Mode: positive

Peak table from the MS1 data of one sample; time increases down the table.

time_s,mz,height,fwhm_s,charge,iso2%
377,713.443,3.7e4,3,1,8
377,513.262,2.3e4,3,2,-
377,366.336,2.1e4,3,1,-
377,472.770,8.5e3,2,-,-
377,463.764,7.1e3,3,2,-
377,792.425,6.4e3,3,2,-
377,739.906,6.0e3,2,2,-
378,987.568,5.2e4,2,1,12
378,486.299,2.3e4,3,2,-
378,752.943,1.0e4,3,1,-
378,993.121,1.0e4,3,1,-
378,971.598,9.3e3,2,1,27
378,472.765,8.0e3,2,-,-
378,540.318,5.8e3,2,-,-
378,474.748,5.6e3,3,-,-
378,760.926,5.4e3,3,2,-
378,669.418,5.7e4,3,1,7
378,177.957,1.9e4,5,-,-
378,503.280,1.3e4,3,-,-
378,342.337,1.1e4,4,1,-
378,647.439,7.9e3,4,-,-
378,685.390,6.6e3,3,1,-
378,463.759,5.5e3,3,2,-
378,184.073,4.6e4,4,1,-
378,498.109,4.6e4,2,-,-
378,766.478,3.6e4,3,2,-
378,259.658,2.7e4,3,2,-
378,500.858,2.2e4,3,-,-
378,991.989,1.9e4,2,1,-
378,351.201,1.5e4,3,3,-
378,517.313,1.4e4,3,2,-
378,482.737,1.4e4,3,2,-
378,534.790,1.3e4,3,1,-
378,522.795,1.2e4,3,1,-
378,499.576,1.1e4,2,-,-
378,543.273,9.3e3,3,2,-
378,997.674,7.8e3,3,1,-
378,485.780,7.6e3,3,-,-
378,291.617,7.5e3,4,-,-
378,772.471,6.5e3,2,-,-
